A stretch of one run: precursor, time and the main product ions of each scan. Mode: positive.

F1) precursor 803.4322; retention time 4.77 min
439.2315	100
387.1890	29
440.2344	25
345.1784	14
585.2017	12
388.1917	7
431.1380	5
178.0838	5
388.0974	5
448.1290	4
606.2933	4
392.0656	4
356.0705	4
700.3313	4

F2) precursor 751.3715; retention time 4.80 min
391.1427	100
751.3730	88
373.1318	55
597.3098	31
237.0798	28
414.1587	20
443.2466	14
255.0903	14
357.1674	14
392.1458	11
313.1110	10
331.1216	8
417.2016	8
389.1040	8

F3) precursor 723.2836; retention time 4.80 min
389.1045	100
407.1151	83
723.2812	76
267.0316	71
329.0833	27
430.1311	23
357.0781	20
390.1076	14
408.1181	13
235.0415	12
343.0622	12
357.1674	11
358.1711	7
388.2079	6

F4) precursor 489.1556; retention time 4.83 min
392.0663	100
448.1288	79
336.0038	21
393.0692	12
449.1319	12
345.0165	9
374.0559	6
350.0556	4
334.9959	4
391.0583	3
278.9824	3

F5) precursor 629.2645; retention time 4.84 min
406.0947	100
570.2147	89
571.2180	15
407.1005	11
378.0987	10
629.2600	9
376.0859	9
539.1971	8
432.1198	6
390.0638	4
374.0686	4
147.1149	4
270.0425	3
416.1522	3

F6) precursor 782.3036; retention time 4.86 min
585.2012	100
388.0968	36
406.0946	35
431.1391	34
356.0704	27
407.0978	22
392.0667	20
586.2048	19
584.1908	14
448.1288	14
386.1372	13
385.1336	12
540.2001	10
355.1520	9

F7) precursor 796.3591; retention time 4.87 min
392.0680	100
599.2543	100
448.1290	78
459.2066	48
391.0711	30
600.2572	27
402.1486	15
449.1323	15
393.0708	14
429.1959	12
262.1017	12
336.0041	12
307.0136	10
460.2098	10

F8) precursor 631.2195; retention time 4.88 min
434.1128	100
378.0511	76
392.0667	55
448.1291	50
571.2179	47
407.0979	45
406.0946	35
572.2208	16
435.1155	12
336.0044	11
408.1004	8
379.0534	8
433.1215	8
345.0164	7

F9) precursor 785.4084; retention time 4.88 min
453.2469	100
454.2501	17
355.1514	15
201.0887	3
177.0522	3
434.1128	3
417.2260	2
451.2319	2
357.1668	2
356.1551	2

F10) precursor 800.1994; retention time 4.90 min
448.1289	100
392.0664	93
449.1320	16
336.0039	15
393.0693	12
345.0166	6
374.0560	4
390.0712	3
446.1336	3
350.0557	2
391.0605	2
489.1558	2
334.9960	2
419.0908	2

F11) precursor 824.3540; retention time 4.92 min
448.1289	100
392.0663	78
449.1319	15
336.0038	10
393.0689	10
627.2496	4
345.0167	4
390.0703	4
446.1333	3
374.0560	3
406.0948	2
568.2188	2

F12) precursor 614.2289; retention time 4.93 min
392.0676	100
448.1295	87
391.0707	18
336.0048	16
407.0660	14
416.1278	12
307.0136	11
393.0719	11
449.1325	11
356.0706	9
473.1864	9
389.0551	8
335.0081	7
270.0427	7

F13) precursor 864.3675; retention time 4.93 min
448.1292	100
392.0666	85
449.1324	19
434.1134	18
453.2473	18
393.0689	14
378.0505	12
336.0038	11
667.2668	9
345.0168	5
454.2501	4
435.1163	3
374.0569	3
450.1334	2

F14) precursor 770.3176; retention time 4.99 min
573.2134	100
392.0667	92
448.1291	81
517.1512	50
350.0559	49
419.1271	38
574.2167	20
449.1322	19
393.0695	16
336.0039	15
322.0611	15
518.1533	9
391.0845	8
407.1274	7

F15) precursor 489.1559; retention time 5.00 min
392.0663	100
448.1289	77
336.0039	20
393.0692	12
449.1319	11
345.0166	9
167.0703	7
374.0559	6
350.0557	4
278.9824	4
391.0586	3
334.9957	3

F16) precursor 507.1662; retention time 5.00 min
392.0666	100
448.1292	93
336.0040	17
449.1326	13
393.0695	10
345.0166	7
374.0561	5
391.0560	4
350.0561	3
278.9827	2
334.9967	2
489.1522	2
419.0902	2

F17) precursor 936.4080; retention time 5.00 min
419.1024	100
392.0664	47
448.1289	44
498.2302	23
420.1054	14
542.2203	13
528.2409	13
460.1291	10
709.2899	9
512.1859	8
449.1320	7
336.0038	6
393.0688	6
401.0915	6

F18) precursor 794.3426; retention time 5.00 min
448.1291	100
392.0667	88
449.1323	16
336.0041	12
393.0694	11
391.0710	11
579.2280	7
597.2396	5
345.0165	4
307.0136	4
374.0564	3
335.0061	3
446.1333	2
390.0712	2

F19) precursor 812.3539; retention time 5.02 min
448.1298	100
392.0670	86
597.2390	43
449.1327	18
336.0040	13
393.0695	12
598.2426	11
615.2493	9
391.0713	9
447.0938	7
579.2310	5
307.0140	5
345.0168	5
446.1339	4

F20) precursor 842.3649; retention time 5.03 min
448.1289	100
392.0667	86
449.1321	17
393.0693	13
336.0041	12
627.2495	10
645.2614	6
446.1365	4
473.1866	4
345.0171	4
447.1405	3
374.0567	3
378.1367	3
390.0703	3

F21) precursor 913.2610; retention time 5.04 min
448.1290	100
392.0665	94
716.1555	59
449.1322	19
717.1581	15
336.0040	15
393.0693	14
674.1445	12
447.1217	7
539.0778	6
345.0166	5
521.0667	4
698.1443	4
374.0563	4

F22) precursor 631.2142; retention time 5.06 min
434.1133	100
378.0509	79
392.0667	56
448.1292	49
416.1280	16
435.1158	11
336.0045	11
345.0168	8
379.0539	7
449.1324	7
393.0691	6
360.0402	4
407.0977	4
398.1164	3

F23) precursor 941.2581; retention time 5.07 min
448.1289	100
392.0664	87
336.0039	14
449.1320	14
393.0692	11
345.0164	5
374.0558	4
350.0556	2

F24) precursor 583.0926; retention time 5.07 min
583.0925	100
315.0653	30
509.0195	26
527.0299	7
316.0695	5
510.0227	4
403.9973	4
406.0940	4
405.0049	3
526.0217	3
453.0078	3
488.0188	3
385.1327	2
388.0022	2

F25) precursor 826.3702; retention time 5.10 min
448.1292	100
392.0667	86
449.1324	20
393.0692	15
336.0040	11
629.2650	8
406.0946	5
345.0167	4
570.2145	3
374.0568	3
378.1370	3
450.1347	2
391.0646	2
446.1350	2

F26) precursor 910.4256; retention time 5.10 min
448.1293	100
392.0667	86
449.1324	23
393.0696	15
714.1581	12
336.0042	11
446.1340	10
390.0715	9
713.3221	9
695.3116	6
345.0168	4
450.1338	4
374.0571	3
677.2991	3

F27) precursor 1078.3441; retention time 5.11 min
448.1290	100
392.0665	95
434.1134	65
378.0508	46
336.0042	16
449.1321	13
393.0693	11
345.0166	9
435.1163	7
379.0537	4
374.0565	4
334.9960	3
278.9825	3
360.0397	3

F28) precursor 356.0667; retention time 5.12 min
328.0717	100
253.9986	90
272.0093	52
240.9669	23
226.9514	21
212.9721	15
217.1565	15
163.0367	13
235.9882	12
177.0524	11
329.0742	10
295.2094	10
295.0249	9
203.1046	9

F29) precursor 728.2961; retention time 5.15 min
448.1293	100
392.0667	95
308.1071	49
531.1922	46
290.0964	37
487.2021	35
331.1231	17
449.1325	16
336.0044	13
242.0753	11
393.0701	11
244.0912	10
288.0812	8
345.0181	6

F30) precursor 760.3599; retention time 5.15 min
448.1293	100
392.0668	78
449.1323	18
545.2439	15
393.0697	12
336.0041	11
348.1381	6
714.1588	4
345.0166	3
527.2335	3
546.2480	3
374.0561	3
330.1273	3
450.1357	2

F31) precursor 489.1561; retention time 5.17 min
392.0664	100
448.1290	79
336.0040	20
393.0693	12
449.1321	12
345.0167	10
374.0559	6
350.0556	4
278.9825	3
334.9957	3
391.0583	3
419.0900	2

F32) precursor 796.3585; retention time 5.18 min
448.1290	100
392.0666	88
449.1320	14
336.0040	13
393.0694	11
391.0708	7
345.0165	5
581.2431	4
374.0562	3
335.0001	2
307.0139	2

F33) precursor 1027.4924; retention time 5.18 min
448.1288	100
392.0663	88
336.0039	10
830.3868	9
449.1318	9
393.0692	7
633.2817	6
1027.4923	6
345.0164	4
634.2874	4
590.2260	3
831.3917	3
374.0559	3

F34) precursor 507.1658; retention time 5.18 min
392.0666	100
448.1292	87
336.0040	17
449.1323	11
393.0694	10
345.0165	8
374.0562	5
123.1169	4
471.2734	4
269.1018	4
489.2833	4
391.0590	3
95.0856	3
334.9949	3

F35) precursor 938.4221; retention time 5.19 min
419.1026	100
448.1291	79
392.0666	72
446.1339	20
449.1322	19
390.0699	18
460.1292	15
393.0694	13
420.1055	12
336.0040	9
401.0912	5
450.1340	3
526.2012	3
345.0169	3

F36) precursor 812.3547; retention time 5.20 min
448.1292	100
392.0668	79
615.2484	26
449.1324	20
393.0696	14
391.0712	13
336.0041	11
597.2390	8
513.1809	7
616.2510	6
345.0164	4
557.2068	4
307.0135	3
400.1321	3

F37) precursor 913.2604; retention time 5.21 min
448.1288	100
392.0664	98
716.1555	62
336.0039	16
449.1320	15
717.1584	13
674.1448	13
393.0692	13
447.1216	8
539.0778	7
345.0165	6
521.0665	5
374.0560	4
698.1440	4

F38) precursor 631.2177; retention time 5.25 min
434.1134	100
378.0509	80
392.0667	55
448.1292	47
435.1161	12
336.0045	12
345.0169	8
379.0539	8
449.1324	7
393.0695	7
602.4149	5
360.0406	4
334.9956	3
374.0569	3

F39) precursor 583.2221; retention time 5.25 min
391.0712	100
583.2234	76
307.0137	58
335.0087	33
392.0757	16
363.0762	15
432.0980	15
409.0818	8
272.0807	7
483.0034	7
539.0668	6
114.0550	6
527.0306	6
297.1234	5

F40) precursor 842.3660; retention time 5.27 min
448.1290	100
392.0666	83
449.1323	17
393.0693	11
336.0039	10
345.0168	3
446.1343	3
374.0568	3
390.0710	3
346.1225	2
349.0600	2

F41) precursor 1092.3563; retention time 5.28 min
448.1286	100
392.0661	86
449.1315	14
336.0036	14
393.0688	9
345.0163	5
374.0557	4
350.0553	2

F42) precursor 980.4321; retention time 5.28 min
448.1290	100
392.0664	78
679.3156	25
449.1320	14
336.0040	10
605.2797	10
393.0696	9
636.2981	6
680.3192	6
783.3257	4
345.0164	4
326.0680	3
661.3061	3
374.0559	3

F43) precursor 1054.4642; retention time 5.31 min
448.1293	100
392.0667	85
635.2899	58
653.3010	47
458.1630	31
388.0845	19
390.0687	17
438.1858	16
446.1335	16
389.0917	16
336.0044	10
636.2944	10
605.2808	9
449.1331	9

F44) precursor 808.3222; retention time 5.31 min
611.2174	100
391.0714	31
396.1017	24
612.2204	23
307.0141	17
392.0744	13
335.0089	10
414.1129	9
593.2071	9
352.1131	7
121.1013	7
448.1295	6
363.0762	5
471.1711	5

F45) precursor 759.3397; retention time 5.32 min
417.1586	100
759.3406	63
277.1113	39
399.1478	32
259.1006	16
440.1746	16
418.1619	14
295.1218	12
353.1430	6
300.1272	5
435.1690	5
381.1375	5
400.1513	4
278.1147	4

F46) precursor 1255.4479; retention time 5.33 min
611.2167	100
391.0711	26
396.1013	22
612.2204	20
392.0693	19
307.0137	13
448.1289	13
1058.3408	11
593.2072	10
335.0085	8
414.1124	8
352.1122	6
275.0729	5
471.1700	5

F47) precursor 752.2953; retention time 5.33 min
555.1912	100
556.1942	21
392.0667	19
448.1292	18
554.1841	18
526.1891	3
336.0041	3
449.1324	3
540.1683	3
393.0691	2

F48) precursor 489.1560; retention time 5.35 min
392.0664	100
448.1290	79
336.0039	19
449.1321	12
393.0692	11
345.0166	9
374.0559	6
350.0557	4
278.9825	3
334.9955	3
391.0586	3
419.0901	2

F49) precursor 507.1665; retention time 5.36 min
392.0667	100
448.1292	87
336.0040	16
449.1325	11
393.0693	10
345.0169	7
374.0565	5
391.0586	3
350.0557	2
489.1560	2
334.9957	2

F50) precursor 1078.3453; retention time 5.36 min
448.1292	100
392.0666	94
434.1134	64
378.0509	44
336.0043	16
449.1323	13
393.0695	10
134.0602	10
345.0167	9
435.1161	8
152.0707	8
379.0539	5
374.0569	3
334.9960	3

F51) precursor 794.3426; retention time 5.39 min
597.2387	100
391.0714	89
307.0139	38
598.2419	26
392.0748	23
335.0088	23
598.0561	21
579.2278	13
363.0763	13
409.0817	9
561.2175	9
432.0975	7
457.1909	6
187.1482	6

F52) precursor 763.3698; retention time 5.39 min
419.1746	100
279.1270	83
763.3675	73
401.1649	44
297.1374	29
417.1353	24
442.1906	15
277.0876	14
420.1779	13
418.1396	11
261.1154	10
435.1458	9
302.1427	8
276.0805	8

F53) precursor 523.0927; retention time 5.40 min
523.0928	100
467.0298	57
362.0083	13
411.0147	8
468.0328	6
466.0215	5
345.0054	5
363.0150	5
397.0250	4
346.0130	4
428.0190	4
424.0115	3
402.0394	2
439.0353	2

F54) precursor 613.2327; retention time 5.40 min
391.0713	100
613.2327	86
307.0138	71
416.1280	54
335.0086	40
398.1174	36
473.1861	35
392.0770	23
276.0807	20
363.0763	18
274.0651	12
294.0913	11
417.1324	10
352.1125	9

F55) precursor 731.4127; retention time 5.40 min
385.1984	100
369.2036	67
245.1513	24
229.1564	16
163.0366	13
386.2018	13
370.2071	9

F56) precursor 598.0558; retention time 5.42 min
598.0557	100
391.0712	26
307.0137	17
335.0087	10
392.0757	9
555.0364	4
363.0763	4
579.2277	4
308.0168	3
561.2173	2
345.0056	2
409.0815	2
432.0975	2
187.1483	2

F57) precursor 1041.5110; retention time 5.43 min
448.1288	100
392.0663	88
336.0039	11
449.1317	10
844.4009	9
393.0691	7
647.2972	6
1041.5079	6
345.0164	4
845.4058	3
374.0558	3
648.3033	3
604.2419	3
390.0708	2

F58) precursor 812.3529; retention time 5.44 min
392.0678	100
448.1300	94
465.1080	84
422.0897	82
447.0969	28
376.0835	25
325.0607	24
393.0850	23
528.1683	16
336.0043	14
375.0760	13
449.1323	13
466.1111	12
391.0710	11

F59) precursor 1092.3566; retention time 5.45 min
448.1288	100
392.0663	88
336.0037	15
449.1317	12
393.0690	9
345.0164	6
374.0558	5
350.0556	3
334.9952	2
278.9822	2

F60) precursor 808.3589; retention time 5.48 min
611.2535	100
392.0666	81
448.1291	75
406.0941	42
612.2566	25
439.1806	14
449.1320	13
336.0042	11
393.0689	11
358.1100	10
457.1912	10
242.0753	6
390.0646	6
495.1697	6

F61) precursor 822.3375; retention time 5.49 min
625.2328	100
448.1292	27
406.0946	26
121.1013	26
626.2363	25
392.0660	25
428.1286	19
228.0597	19
471.1703	12
230.0754	11
274.0651	11
351.0762	10
390.0683	9
202.1354	8

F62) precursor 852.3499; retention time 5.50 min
448.1292	100
392.0672	97
595.2228	87
655.2429	41
391.0714	25
449.1324	21
596.2258	19
393.0693	17
336.0044	11
307.0138	11
656.2409	8
335.0083	8
363.0748	5
432.0964	4

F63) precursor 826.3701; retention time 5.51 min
448.1289	100
392.0664	79
449.1320	19
393.0690	12
336.0039	10
629.2600	4
345.0163	4
374.0557	3
391.0689	2

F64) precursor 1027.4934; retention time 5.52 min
448.1289	100
392.0664	83
434.1133	46
378.0507	25
1027.4934	13
830.3871	12
336.0039	11
449.1321	10
616.3672	8
393.0692	7
632.3329	6
831.3928	4
435.1160	4
345.0161	4

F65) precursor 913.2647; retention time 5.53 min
448.1291	100
392.0667	94
716.1558	61
449.1323	18
717.1588	15
336.0043	13
393.0693	13
674.1443	12
447.1224	7
539.0773	6
345.0169	6
521.0664	4
374.0560	3
698.1435	3

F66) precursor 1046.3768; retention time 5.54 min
392.0674	100
448.1291	72
1046.3768	23
336.0040	14
700.1605	13
643.1025	12
393.0700	11
849.2692	11
449.1323	11
374.0638	6
598.2467	6
243.0833	5
345.0164	5
850.2742	5

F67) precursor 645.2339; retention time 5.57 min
448.1291	100
392.0665	97
336.0041	16
449.1321	11
393.0694	10
345.0166	6
374.0561	5
350.0557	3
334.9960	2

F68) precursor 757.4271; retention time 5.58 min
397.1983	100
383.2192	23
177.0523	18
243.1356	15
398.2017	14
229.1563	9
384.2223	3

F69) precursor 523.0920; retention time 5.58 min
523.0927	100
467.0297	56
362.0082	12
411.0139	7
468.0324	7
466.0216	5
363.0149	5
345.0051	4
428.0188	4
397.0250	4
346.0130	4
424.0118	3
402.0392	2
439.0354	2

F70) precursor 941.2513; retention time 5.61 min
448.1291	100
392.0666	82
449.1322	14
336.0040	13
393.0694	10
345.0165	5
374.0560	3

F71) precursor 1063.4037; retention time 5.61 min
419.1755	100
448.1288	22
392.0665	18
420.1787	11
449.1318	3
336.0039	3
363.1127	3
393.0693	2

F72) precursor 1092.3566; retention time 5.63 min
448.1287	100
392.0662	86
336.0038	15
449.1316	10
393.0689	7
345.0164	6
374.0559	4
350.0555	2

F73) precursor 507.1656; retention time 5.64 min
392.0667	100
448.1292	90
336.0041	17
449.1324	13
393.0692	11
345.0167	7
374.0555	4
350.0557	3
120.0810	2
334.9959	2
391.0586	2
95.0855	2

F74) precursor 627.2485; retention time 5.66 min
430.1438	100
627.2486	94
406.0948	47
398.1175	44
276.0807	36
473.1863	28
274.0652	26
294.0915	18
431.1469	16
370.1227	13
352.1125	13
390.0637	10
380.1068	10
272.0492	9

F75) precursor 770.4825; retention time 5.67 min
377.2322	100
359.2216	14
378.2356	14
223.1694	9
327.1957	8
123.0441	8
309.1850	8
205.1589	6
345.2058	5
341.2109	5
155.0703	5
281.1898	4
299.2005	3
201.0910	3

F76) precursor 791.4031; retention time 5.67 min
433.1896	100
791.4026	64
415.1794	60
279.1269	59
297.1372	26
456.2058	20
434.1931	15
355.1579	10
595.2229	10
416.1830	8
291.1268	8
302.1426	8
431.1509	7
373.1688	6

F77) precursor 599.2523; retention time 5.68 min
391.0713	100
599.2536	83
307.0138	69
335.0087	39
392.0771	39
432.0978	21
363.0763	17
459.2068	16
581.2437	14
384.1385	13
429.1961	10
402.1487	9
409.0816	8
308.0165	7

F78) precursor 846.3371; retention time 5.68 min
627.2485	100
430.1437	65
398.1174	30
406.0945	24
628.2514	24
473.1860	21
399.2137	14
448.1289	14
392.0665	13
276.0807	13
846.3335	12
294.0915	11
431.1469	11
274.0649	11

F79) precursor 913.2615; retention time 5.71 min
448.1291	100
392.0666	93
716.1556	66
449.1323	17
717.1584	16
336.0042	14
393.0693	13
674.1448	12
447.1221	8
539.0777	6
345.0167	5
521.0667	4
698.1453	4
374.0565	4

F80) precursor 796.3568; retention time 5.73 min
383.2193	100
392.0681	96
448.1294	95
599.2544	86
391.0713	73
449.1322	34
307.0141	33
437.1941	29
393.0699	26
419.1757	26
600.2564	24
335.0089	23
229.1565	19
581.2431	16

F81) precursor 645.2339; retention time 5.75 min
448.1293	100
392.0667	93
336.0041	14
449.1324	12
393.0694	8
345.0167	6
374.0562	4
350.0560	2
278.9828	2
334.9962	2

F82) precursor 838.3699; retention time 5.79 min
448.1290	100
392.0665	70
449.1321	14
336.0039	9
393.0693	8
345.0164	3
374.0560	2

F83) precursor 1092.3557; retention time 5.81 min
448.1284	100
392.0660	94
336.0036	16
449.1314	10
393.0688	9
345.0161	7
374.0556	5
350.0553	3
334.9951	2
278.9821	2

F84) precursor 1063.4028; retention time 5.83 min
419.1753	100
448.1286	22
392.0663	18
420.1785	12
363.1126	3
336.0038	3
449.1317	3

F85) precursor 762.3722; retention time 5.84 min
399.2141	100
448.1292	72
392.0667	69
385.2351	33
400.2176	29
454.1523	28
177.0523	25
565.2693	22
245.1514	21
449.1324	14
275.0577	12
393.0699	10
336.0040	9
424.1418	9

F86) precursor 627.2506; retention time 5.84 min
323.6780	100
430.1438	92
627.2490	89
406.0946	43
398.1173	41
324.1796	27
473.1837	25
274.0653	23
276.0807	22
294.0915	16
431.1469	15
370.1227	13
352.1123	12
390.0627	9

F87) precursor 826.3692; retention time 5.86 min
448.1290	100
392.0665	91
479.1237	36
436.1053	36
449.1322	16
376.0835	14
336.0039	12
393.0697	12
406.0940	8
480.1269	6
437.1079	5
345.0167	4
325.0605	3
407.1006	3

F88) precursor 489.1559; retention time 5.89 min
392.0659	100
448.1284	81
336.0035	22
449.1314	12
393.0688	12
345.0162	9
374.0555	5
350.0553	4
278.9821	4
334.9954	3
180.1017	2
337.0062	2

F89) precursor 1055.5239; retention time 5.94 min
448.1289	100
392.0664	79
449.1320	10
336.0039	9
1055.5247	9
393.0691	7
345.0163	3
858.4178	3
374.0562	3
630.3829	2
662.3201	2
859.4229	2

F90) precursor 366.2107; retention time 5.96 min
198.1127	100
168.1021	22
199.1161	20
153.0911	6
169.1055	4
181.0863	4
154.0501	3
123.0441	3
109.1014	2
97.0649	2
95.0492	2
81.0700	2

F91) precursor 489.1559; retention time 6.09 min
392.0665	100
448.1290	82
336.0040	20
449.1321	12
393.0693	11
345.0166	9
374.0559	5
350.0556	4
334.9956	3
278.9824	3
419.0900	2

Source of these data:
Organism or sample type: Alternaria
Mass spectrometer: Q Exactive
Extract: ethyl acetate
Material: fungal culture extract
Time: 3 weeks
Method: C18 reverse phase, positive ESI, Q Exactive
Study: Chemical and Genetic Fungal Diversity
Tags: LCMS, ALTERNARIA
